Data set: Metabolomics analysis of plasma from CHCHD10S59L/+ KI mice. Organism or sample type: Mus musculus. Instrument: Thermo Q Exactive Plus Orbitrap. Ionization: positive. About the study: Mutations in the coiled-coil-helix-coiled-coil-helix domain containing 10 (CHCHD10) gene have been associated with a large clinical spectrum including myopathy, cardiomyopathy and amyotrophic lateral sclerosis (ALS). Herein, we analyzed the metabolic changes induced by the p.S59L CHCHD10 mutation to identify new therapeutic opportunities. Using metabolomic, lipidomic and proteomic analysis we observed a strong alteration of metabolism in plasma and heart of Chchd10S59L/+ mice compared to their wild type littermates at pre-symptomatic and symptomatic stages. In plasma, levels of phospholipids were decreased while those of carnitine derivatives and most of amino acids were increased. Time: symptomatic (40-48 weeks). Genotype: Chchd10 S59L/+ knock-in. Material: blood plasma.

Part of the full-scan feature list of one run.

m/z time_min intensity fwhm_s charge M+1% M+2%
402.240 5.71 5.5e5 7 - - -
215.176 5.75 6.2e5 6 1 13 -
342.141 5.77 6.8e5 1 - - -
364.122 5.77 3.6e5 1 - - -
170.118 5.77 4.0e5 14 1 12 -
363.229 5.78 7.0e5 5 - - -
287.234 5.78 6.8e5 5 1 18 -
273.135 5.79 4.8e5 5 1 17 -
335.197 5.80 3.7e5 6 1 18 -
131.090 5.81 5.3e5 130 - - -
112.076 5.82 6.4e5 63 - - -
681.498 5.82 3.0e5 3 1 29 -
173.093 5.84 4.3e5 8 - - -
345.276 5.86 4.7e5 6 1 21 -
325.249 5.87 3.3e5 9 - - -
456.333 5.87 3.0e5 4 1 32 -
374.209 5.88 5.8e5 3 1 28 -
181.109 5.88 4.5e5 3 - - -
132.102 5.88 1.9e6 202 1 7 -
226.144 5.89 1.4e6 10 - - -
151.116 5.89 6.6e5 163 1 10 -
114.067 5.89 5.3e5 28 - - -
158.118 5.89 4.7e5 6 - - -
142.065 5.89 4.6e5 2 - - -
337.213 5.89 3.0e5 3 - - -
171.077 5.90 4.0e5 7 - - -
230.093 5.90 3.2e5 8 - - -
132.102 5.90 1.9e6 1 - - -
191.107 5.90 8.2e5 11 1 17 -
143.073 5.90 6.5e5 2 - - -
409.188 5.90 3.9e5 3 - - -
170.060 5.91 1.9e6 4 1 12 -
117.058 5.91 6.5e5 2 - - -
272.136 5.91 6.4e5 4 - - -
115.055 5.91 4.9e5 4 - - -
366.276 5.91 3.4e5 3 1 21 -
120.102 5.91 3.2e5 167 - - -
130.065 5.91 1.2e6 4 - - -
162.076 5.91 1.1e6 16 - - -
364.122 5.91 1.1e6 4 1 17 -
380.096 5.91 5.1e5 2 - - -
189.087 5.91 4.7e5 7 - - -
132.102 5.92 2.0e6 8 - - -
342.141 5.92 1.2e6 2 1 12 -
160.076 5.92 5.8e5 4 - - -
157.076 5.92 5.2e5 5 - - -
94.066 5.92 3.3e5 4 - - -
243.054 5.93 1.3e6 5 1 14 10
329.244 5.93 2.1e6 2 1 18 -
209.093 5.93 2.0e6 3 1 11 -
166.087 5.93 9.3e5 18 - - -
192.066 5.93 9.0e5 3 1 12 -
86.061 5.93 6.5e5 6 - - -
136.076 5.93 3.6e5 4 - - -
120.081 5.94 7.2e5 17 1 12 -
323.234 5.94 3.1e5 2 1 27 -
227.080 5.94 2.3e6 3 1 13 -
114.092 5.94 5.5e5 18 - - -
72.082 5.94 1.3e6 59 1 5 -
351.227 5.95 4.8e5 1 1 21 -
475.134 5.95 3.8e5 2 1 25 -
210.111 5.95 3.6e5 1 - - -
385.037 5.97 4.5e5 3 1 17 -
211.069 5.97 9.7e5 3 1 10 -
230.064 5.97 6.4e5 4 1 9 -
252.075 5.98 3.3e5 5 - - -
173.079 5.99 6.9e5 4 1 6 -
215.126 6.00 3.5e5 5 - - -
364.122 6.01 1.4e6 1 - - -
82.946 6.01 3.3e5 1 - - -
217.105 6.01 5.7e5 6 - - -
191.082 6.02 8.2e5 4 1 12 -
261.132 6.02 3.2e5 5 - - -
174.124 6.02 3.1e5 4 - - -
347.231 6.04 3.6e5 2 1 22 -
227.040 6.05 4.1e5 5 - - -
704.871 6.06 8.0e5 8 - - -
201.093 6.06 3.2e5 11 - - -
199.991 6.07 4.8e5 8 - - -
184.059 6.07 3.5e5 9 - - -
92.982 6.08 4.9e5 9 - - -
170.079 6.08 1.7e6 10 - - -
771.356 6.08 1.1e6 6 - - -
805.350 6.08 1.0e6 8 1 17 -
840.846 6.08 3.2e5 9 - - -
132.004 6.09 1.4e6 9 - - -
327.117 6.09 3.4e5 2 - - -
135.003 6.09 3.2e5 6 - - -
364.123 6.09 1.3e6 4 1 11 -
156.063 6.09 4.5e5 9 - - -
202.069 6.09 3.7e5 6 - - -
432.919 6.10 1.6e6 9 1 8 -
805.850 6.10 6.9e5 6 - - -
772.859 6.10 7.4e5 9 - - -
128.071 6.10 1.1e6 4 - - -
737.362 6.11 8.7e5 6 - - -
636.883 6.11 1.1e6 8 - - -
364.932 6.11 1.1e6 9 1 10 -
703.368 6.11 5.5e5 5 - - -
737.863 6.11 3.2e5 8 - - -
771.857 6.13 2.1e6 8 - - -
668.872 6.13 1.0e6 7 - - -
839.344 6.13 4.6e5 6 - - -
488.874 6.13 4.4e5 11 - - -
839.845 6.14 9.0e5 8 - - -
90.968 6.14 6.1e5 7 - - -
90.986 6.14 4.8e5 2 - - -
158.944 6.14 4.3e5 2 - - -
218.921 6.15 4.7e5 12 - - -
319.151 6.15 4.1e5 7 - - -
624.849 6.15 4.1e5 12 - - -
623.319 6.15 4.2e5 3 - - -
645.301 6.16 3.7e5 3 1 25 -
106.087 6.17 1.1e6 6 - - -
327.117 6.17 3.4e5 6 - - -
83.061 6.18 1.0e6 6 - - -
216.923 6.19 1.4e6 13 - - -
420.886 6.19 7.5e5 12 1 10 -
556.862 6.19 4.5e5 8 - - -
692.837 6.19 3.0e5 5 - - -
80.949 6.19 6.7e5 11 - - -
352.899 6.19 4.6e5 13 - - -
72.082 6.19 6.8e5 1 - - -
217.105 6.20 4.5e5 20 - - -
61.041 6.20 5.9e5 5 - - -
258.120 6.22 5.0e5 3 1 11 -
270.065 6.22 3.8e5 5 - - -
141.066 6.23 9.1e5 3 1 8 -
123.056 6.23 3.4e5 3 - - -
266.056 6.24 1.6e6 2 1 7 6
288.038 6.24 1.0e6 2 1 6 4
310.020 6.24 8.4e5 2 1 10 -
118.066 6.24 6.5e5 2 - - -
206.024 6.24 3.5e5 2 - - -
149.060 6.24 3.4e5 2 - - -
378.008 6.24 3.2e5 2 - - -
211.054 6.25 1.4e6 6 1 3 -
167.093 6.25 8.9e5 6 1 11 -
278.038 6.25 5.8e5 6 - - -
482.001 6.25 5.3e5 6 - - -
239.014 6.25 3.4e5 4 - - -
59.061 6.25 3.2e5 5 - - -
617.977 6.26 3.4e5 6 - - -
61.041 6.27 6.6e5 2 - - -
414.014 6.27 4.7e5 6 - - -
549.989 6.27 5.2e5 6 - - -
118.066 6.28 6.9e5 4 - - -
248.126 6.29 8.6e5 14 1 14 -
61.041 6.29 7.0e5 1 - - -
289.101 6.32 3.4e5 2 1 18 -
191.082 6.33 6.3e5 3 1 13 -
252.075 6.33 1.5e6 4 1 11 -
123.100 6.33 3.2e5 11 - - -
312.108 6.33 7.7e5 3 1 17 -
150.128 6.33 4.6e5 21 - - -
59.061 6.34 5.4e5 7 - - -
317.185 6.34 3.9e5 2 1 17 -
61.041 6.34 6.4e5 3 - - -
136.112 6.34 6.3e5 19 1 12 -
74.061 6.34 4.7e5 8 - - -
102.128 6.34 3.4e5 21 - - -
181.109 6.35 1.4e6 2 1 9 -
196.145 6.35 1.1e6 2 1 10 -
282.230 6.35 7.1e5 2 1 16 -
237.197 6.35 6.5e5 2 1 15 -
158.118 6.35 5.8e5 3 - - -
106.087 6.35 1.5e6 38 - - -
124.087 6.35 4.9e5 23 1 9 -
70.066 6.35 4.0e5 34 - - -
130.160 6.35 3.9e5 33 - - -
113.071 6.36 1.1e6 2 1 4 -
147.085 6.36 3.1e5 41 - - -
102.092 6.36 2.0e6 2 1 6 -
283.112 6.36 1.8e6 2 1 14 5
61.041 6.36 6.8e5 25 - - -
215.126 6.36 3.0e5 22 1 16 -
305.094 6.37 6.1e5 2 1 14 -
173.079 6.37 5.7e5 21 - - -
129.103 6.37 3.2e5 2 - - -
100.076 6.37 3.1e5 37 - - -
74.061 6.37 5.0e5 27 - - -
171.150 6.37 4.0e5 37 - - -
172.134 6.37 3.7e5 36 - - -
104.071 6.37 3.1e5 40 - - -
158.154 6.37 4.1e5 21 - - -
223.142 6.38 1.6e6 4 1 15 -
114.092 6.38 4.8e5 25 - - -
194.118 6.38 3.1e5 27 - - -
176.129 6.39 6.3e5 3 - - -
140.071 6.40 3.8e5 4 1 9 -
237.158 6.42 9.5e5 4 1 13 -
114.092 6.45 4.7e5 44 - - -
74.097 6.46 1.6e6 36 - - -
475.366 6.46 3.4e5 3 1 36 -
497.348 6.46 4.7e5 3 1 33 -
60.045 6.46 3.9e5 40 - - -
59.061 6.47 4.8e5 10 - - -
301.213 6.47 3.9e5 5 - - -
288.172 6.47 8.9e5 3 1 18 -
72.082 6.48 1.1e6 21 - - -
